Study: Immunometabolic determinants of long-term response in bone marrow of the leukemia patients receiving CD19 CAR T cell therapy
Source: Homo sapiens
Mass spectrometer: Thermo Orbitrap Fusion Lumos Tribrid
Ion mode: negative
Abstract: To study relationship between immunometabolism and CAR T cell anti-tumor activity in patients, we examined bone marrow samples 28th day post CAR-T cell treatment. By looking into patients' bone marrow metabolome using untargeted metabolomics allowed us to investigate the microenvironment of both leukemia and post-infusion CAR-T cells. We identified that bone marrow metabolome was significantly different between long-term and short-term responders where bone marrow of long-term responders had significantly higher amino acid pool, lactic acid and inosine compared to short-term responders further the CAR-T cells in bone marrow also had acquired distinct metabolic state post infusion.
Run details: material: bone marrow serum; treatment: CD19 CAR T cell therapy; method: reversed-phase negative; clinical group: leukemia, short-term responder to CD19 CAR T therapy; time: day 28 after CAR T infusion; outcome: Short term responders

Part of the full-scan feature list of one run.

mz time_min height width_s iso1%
204.0045 1.06 9.1e5 2 -
146.0824 1.06 7.7e5 2 -
196.0749 1.06 7.7e5 2 -
161.8502 1.06 7.3e5 11 -
127.8705 1.06 7.1e5 11 -
163.8473 1.06 6.9e5 11 -
159.8604 1.06 6.1e5 11 -
108.9021 1.06 4.6e5 5 -
283.9453 1.06 4.1e5 2 -
371.9479 1.06 3.5e5 2 -
286.0604 1.06 3.4e5 3 -
110.8992 1.06 3.3e5 5 -
227.9837 1.06 3.3e5 2 -
285.9424 1.06 3.2e5 2 -
168.0280 1.06 2.7e5 2 -
165.8443 1.06 2.7e5 9 -
344.0192 1.06 2.5e5 2 -
161.8761 1.06 2.5e5 10 -
688.8846 1.06 2.4e5 3 -
118.0511 1.06 2.3e5 2 -
343.9012 1.06 2.3e5 3 -
564.7820 1.06 2.2e5 3 -
183.8353 1.06 2.2e5 3 -
459.8187 1.06 1.9e5 2 -
303.9214 1.06 1.3e6 3 9
174.0886 1.06 1.2e6 3 -
131.0828 1.06 1.1e6 3 -
339.8981 1.06 8.0e5 3 -
341.8949 1.06 7.6e5 3 -
332.9476 1.06 5.1e5 3 -
232.0472 1.06 4.4e5 2 -
272.9917 1.06 3.2e5 3 -
369.9508 1.06 2.9e5 2 -
193.0359 1.06 2.6e5 4 -
686.8876 1.06 2.3e5 3 -
274.9886 1.06 2.2e5 3 -
343.8919 1.06 2.1e5 3 -
744.8465 1.06 1.9e5 3 -
334.9445 1.06 1.9e5 3 -
746.8436 1.06 1.8e5 2 -
